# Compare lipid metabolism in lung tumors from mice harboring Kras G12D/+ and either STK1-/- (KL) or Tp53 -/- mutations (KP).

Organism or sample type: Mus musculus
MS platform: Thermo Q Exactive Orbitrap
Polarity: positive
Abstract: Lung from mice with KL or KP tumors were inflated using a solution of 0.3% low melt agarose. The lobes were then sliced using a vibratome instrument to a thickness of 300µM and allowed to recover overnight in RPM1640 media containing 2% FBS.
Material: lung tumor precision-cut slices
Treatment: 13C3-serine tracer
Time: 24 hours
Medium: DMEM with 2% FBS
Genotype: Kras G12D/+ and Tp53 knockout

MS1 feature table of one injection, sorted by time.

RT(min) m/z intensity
13.90 565.519 2.8e6
13.90 937.844 1.8e6
13.90 839.771 1.4e6
13.90 670.577 1.4e6
13.90 804.766 1.0e6
13.90 622.549 6.8e5
13.90 819.816 5.8e5
13.92 951.820 4.0e6
13.92 929.758 2.4e6
13.92 933.770 2.3e6
13.92 882.742 1.6e6
13.92 808.779 8.1e5
13.92 918.849 6.0e5
13.92 815.802 6.0e5
13.92 1028.864 5.9e5
13.92 810.786 5.7e5
13.93 643.527 4.9e6
13.93 621.546 1.9e6
13.93 800.699 1.2e6
13.93 729.637 1.0e6
13.93 810.638 7.2e5
13.93 806.774 6.6e5
13.93 939.820 5.8e5
13.93 601.559 5.7e5
13.94 970.786 2.4e6
13.94 844.725 2.0e6
13.94 915.796 8.1e5
13.95 942.695 2.0e6
13.95 811.789 9.5e5
13.95 631.622 8.2e5
13.95 526.482 5.9e5
13.96 579.535 3.4e6
13.96 561.524 3.0e6
13.96 809.783 1.5e6
13.96 671.614 1.2e6
13.96 798.746 2.9e6
13.96 670.611 1.5e6
13.96 800.654 1.3e6
13.96 835.794 1.0e6
13.96 941.828 5.6e5
13.97 652.551 7.4e5
13.98 616.603 5.1e6
13.98 801.756 3.6e6
13.98 635.617 3.3e6
13.98 777.656 1.0e6
13.98 672.617 5.4e5
13.99 797.743 5.9e6
13.99 805.770 1.2e6
13.99 830.664 9.6e5
13.99 981.848 7.1e5
13.99 860.771 5.6e5
14.00 718.641 2.2e6
14.00 834.789 1.8e6
14.00 684.650 1.6e6
14.00 850.654 1.5e6
14.00 853.716 1.1e6
14.00 876.647 1.0e6
14.00 822.756 8.9e5
14.00 962.854 8.0e5
14.00 938.818 7.5e5
14.00 653.552 7.4e5
14.00 952.774 6.8e5
14.00 863.781 6.7e5
14.00 983.878 5.9e5
14.00 509.493 5.4e5
14.01 688.588 5.1e6
14.01 776.653 2.3e6
14.01 692.655 2.2e6
14.01 1646.371 1.5e6
14.01 852.684 1.1e6
14.01 671.561 7.9e5
14.01 618.609 5.8e5
14.02 980.844 1.3e6
14.02 807.778 1.1e6
14.02 825.764 1.1e6
14.02 879.764 6.3e5
14.02 782.760 1.4e6
14.02 714.603 1.3e6
14.02 1624.388 1.3e6
14.02 615.580 1.1e6
14.02 886.858 8.7e5
14.03 650.646 3.9e6
14.03 651.649 2.7e6
14.03 651.533 1.2e6
14.03 883.772 1.1e6
14.03 775.659 9.6e5
14.03 1649.378 9.2e5
14.03 1005.849 7.5e5
14.03 614.623 6.9e5
14.03 823.759 6.1e5
14.04 773.653 5.1e6
14.04 629.550 5.0e6
14.04 979.843 2.2e6
14.04 660.629 2.0e6
14.04 642.618 1.4e6
14.04 630.597 7.4e5
14.04 784.622 6.4e5
14.05 918.695 5.3e6
14.05 933.810 1.9e6
14.05 636.558 1.8e6
14.05 860.695 1.7e6
14.05 802.669 1.6e6
14.05 614.576 1.1e6
14.05 595.560 8.2e5
14.05 760.622 7.1e5
14.05 687.577 6.2e5
14.05 785.770 5.8e5
14.05 669.543 5.8e5
14.06 820.700 3.5e6
14.06 626.572 1.1e6
14.06 721.591 8.5e5
14.06 676.660 7.3e5
14.06 883.794 6.9e5
14.07 774.656 2.4e6
14.07 661.632 9.0e5
14.07 658.650 7.1e5
14.07 610.613 6.9e5
14.08 803.674 8.1e5
14.09 591.535 8.3e5
14.09 830.718 6.5e5
14.10 894.694 4.1e6
14.10 829.715 7.5e5
14.10 1242.523 6.1e5
14.11 838.632 8.9e5
14.12 853.655 2.2e6
14.12 654.639 8.9e5
14.12 1652.378 7.3e5
14.13 1634.407 1.6e6
14.13 799.669 9.0e5
14.13 831.721 5.6e5
14.14 820.718 1.2e6
14.16 1656.410 2.0e6
14.17 813.685 3.9e6
14.17 840.690 1.7e6
14.17 826.668 7.4e5
14.17 809.626 5.4e5
14.18 880.678 7.3e5
14.18 1244.219 6.8e5
14.18 580.603 5.6e5
14.19 644.595 3.5e6
14.19 1004.789 9.4e5
14.19 649.592 7.6e5
14.21 863.697 5.7e6
14.21 586.592 1.3e6
14.21 647.561 1.1e6
14.21 687.547 5.8e5
14.21 670.577 5.6e5
14.21 945.720 5.4e5
14.22 977.815 2.4e6
14.23 946.726 3.1e6
14.23 677.655 2.8e6
14.23 636.656 2.6e6
14.23 1270.236 1.2e6
14.23 1292.218 8.3e5
14.23 876.684 6.3e5
14.24 906.260 4.8e6
14.24 1316.207 7.7e5
14.24 679.431 6.4e5
14.24 619.652 6.2e5
14.24 688.587 6.1e5
14.24 1577.372 5.6e5
14.25 1303.295 1.5e6
14.26 570.546 3.9e6
14.26 654.666 3.4e6
14.26 1556.392 1.2e6
14.26 1325.277 1.1e6
14.26 1554.383 8.7e5
14.26 856.679 6.5e5
14.27 553.519 2.6e6
14.27 575.502 1.3e6
14.27 911.816 9.7e5
14.27 673.579 7.4e5
14.27 1532.392 6.6e5
14.28 818.664 4.3e6
14.28 612.608 2.8e6
14.28 707.677 2.3e6
14.28 622.578 1.9e6
14.29 1296.252 6.0e6
14.29 1318.233 5.8e6
14.29 686.585 2.4e6
14.29 1578.374 1.6e6
14.29 1557.395 1.1e6
14.30 1575.364 7.8e5
14.30 955.807 7.0e5
14.30 673.620 6.9e5
14.30 1004.844 9.5e5
14.30 967.818 9.0e5
14.30 876.660 6.2e5
14.31 802.633 4.8e6
14.31 903.763 1.5e6
14.31 932.756 1.4e6
14.31 913.763 7.3e5
14.31 829.687 6.6e5
14.32 652.660 1.7e6
14.32 1315.204 8.2e5
14.33 964.807 6.8e5
14.34 836.695 3.2e6
14.34 902.761 2.8e6
14.34 943.715 1.6e6
14.34 669.628 1.5e6
14.34 653.663 1.3e6
14.34 914.766 5.8e5
14.35 671.574 5.0e6
14.35 619.527 5.0e6
14.35 927.742 4.8e6
14.35 597.545 2.1e6
14.35 852.684 1.5e6
14.35 956.808 1.2e6
14.35 696.686 5.4e5
14.36 878.729 8.7e5
14.37 858.739 2.9e6
14.37 962.799 2.5e6
14.37 959.788 1.7e6
14.37 1025.827 8.4e5
14.37 652.587 5.4e5
14.37 772.687 1.2e6
14.37 828.684 1.0e6
14.37 889.806 7.8e5
14.37 957.810 7.3e5
14.37 978.760 6.2e5
14.37 859.792 5.5e5
14.38 828.648 3.2e6
14.38 886.776 1.9e6
14.39 753.428 4.9e6
14.39 672.592 8.9e5
14.39 860.746 6.3e5
14.40 840.729 1.8e6
14.40 888.802 1.0e6
14.40 531.462 5.6e5
14.41 577.518 4.3e6
14.41 628.551 1.9e6
14.41 1529.380 7.2e5
14.41 980.767 6.7e5
14.42 867.732 2.4e6
14.42 631.567 1.2e6
14.42 963.802 9.2e5
14.42 1030.805 7.3e5
14.43 961.796 3.8e6
14.43 876.648 2.8e6
14.43 958.786 2.6e6
14.43 848.695 1.8e6
14.43 809.706 1.1e6
14.43 596.561 2.6e6
14.43 870.791 6.8e5
14.44 960.792 1.1e6
14.45 885.773 4.8e6
14.45 808.703 2.1e6
14.45 891.812 8.2e5
14.45 632.569 6.4e5
14.46 771.684 3.5e6
14.46 597.564 1.0e6
14.46 601.519 8.9e5
14.46 998.808 6.4e5
14.46 833.778 5.7e5
14.47 1000.813 8.9e5
14.47 866.661 8.0e5
14.48 878.701 8.1e5
14.49 954.848 2.4e6
14.49 977.757 8.1e5
14.49 638.623 5.9e5
14.50 696.626 4.8e6
14.50 670.577 3.4e6
14.50 958.822 1.5e6
14.50 623.561 1.1e6
14.50 646.547 8.4e5
14.50 653.550 7.2e5
14.50 647.615 6.7e5
14.50 712.600 5.6e5
14.51 839.698 3.5e6
14.51 840.701 3.2e6
14.51 646.612 9.4e5
14.51 606.619 7.3e5
14.51 733.692 5.9e5
14.51 911.746 5.4e5
14.52 918.695 5.2e6
14.53 690.603 3.2e6
14.53 959.825 1.1e6
14.54 1005.869 8.7e5
14.54 957.788 6.4e5
14.55 645.543 2.4e6
14.55 846.292 1.7e6
14.55 832.774 1.0e6
14.55 874.630 1.0e6
14.56 907.794 4.0e6
14.56 632.635 2.6e6
14.56 955.850 1.9e6
14.56 691.606 1.4e6
14.56 908.764 8.4e5
14.57 581.550 4.0e6
14.57 563.540 3.7e6
14.57 851.698 1.7e6
14.57 945.714 9.4e5
14.57 690.636 7.0e5
14.57 633.638 1.8e6
14.58 598.577 5.0e6
14.58 979.843 3.6e6
14.58 1004.867 1.0e6
14.58 654.567 7.0e5
14.59 952.813 2.6e6
14.59 648.593 2.5e6
14.59 721.669 2.1e6
14.59 716.619 7.1e5
14.60 673.630 1.5e6
14.60 1534.406 6.4e5
14.61 944.710 1.7e6
14.61 649.519 5.5e5
14.62 858.782 3.9e6
14.62 906.751 3.7e6
14.62 828.648 3.6e6
14.62 897.732 2.8e6
14.62 672.626 1.8e6
14.62 981.849 1.5e6
14.62 862.734 9.4e5
14.62 1531.394 6.6e5
14.62 855.668 6.2e5
14.62 982.822 5.7e5
14.63 916.676 8.5e5
14.63 1518.383 8.1e5
14.63 878.664 6.5e5
14.63 936.838 6.4e5
14.63 714.603 6.2e5
14.64 855.732 1.9e6
14.64 646.577 5.8e6
14.64 694.671 5.4e6
14.64 629.550 2.3e6
14.64 658.611 2.0e6
14.64 728.582 7.2e5
14.65 1499.411 1.9e6
14.65 655.566 1.2e6
14.65 722.672 8.6e5
14.65 1517.379 7.4e5
14.66 672.592 4.2e6
14.66 720.665 3.6e6
14.66 907.755 2.3e6
14.66 978.841 1.8e6
14.66 947.880 8.2e5
14.66 854.664 7.9e5
14.66 982.852 6.7e5
14.66 1740.525 6.2e5
14.66 1765.521 6.1e5
14.67 906.791 6.1e6
14.67 919.827 9.0e5
14.67 826.634 7.0e5
14.67 943.816 6.3e5
14.69 977.839 3.4e6
14.69 952.745 5.4e5
14.70 914.817 4.9e6
14.70 861.731 1.4e6
14.70 1006.881 1.3e6
14.70 856.735 1.0e6
14.70 918.848 6.1e5
14.70 806.570 5.6e5
14.71 903.741 5.4e6
14.71 861.774 4.0e6
14.71 919.717 1.4e6
14.71 918.825 1.3e6
14.71 931.774 1.3e6
14.71 1498.410 1.3e6
14.71 938.818 5.6e5
14.71 892.677 5.5e5
14.71 644.634 5.2e6
14.71 976.834 4.2e6
14.71 883.763 2.3e6
14.71 833.793 2.2e6
14.71 1501.410 1.8e6
14.71 916.824 1.1e6
14.71 1741.528 9.3e5
14.71 948.882 6.9e5
14.72 666.603 2.4e6
14.72 852.745 1.4e6
14.72 839.812 1.2e6
14.72 940.807 9.1e5
14.73 865.788 1.3e6
14.73 929.779 1.1e6
14.73 933.841 1.0e6
14.73 1420.935 6.1e5
14.73 1767.531 5.5e5
14.74 1414.976 2.0e6
14.74 1736.573 1.3e6
14.74 1397.949 1.3e6
14.74 604.539 1.0e6
14.74 816.649 7.4e5
14.74 622.577 6.6e5
14.75 1001.837 2.8e6
14.75 1010.892 7.9e5
14.75 1762.578 6.8e5
14.75 581.532 6.0e5
14.75 1763.508 5.6e5
14.76 835.799 2.3e6
14.76 928.776 1.7e6
14.76 1004.844 1.0e6
14.76 832.680 8.3e5
14.76 1419.931 8.2e5
14.76 1689.489 6.5e5
14.76 941.866 5.6e5
14.77 896.710 4.7e6
14.77 915.821 3.2e6
14.77 834.795 1.7e6
14.77 862.777 1.6e6
14.77 1684.534 9.3e5
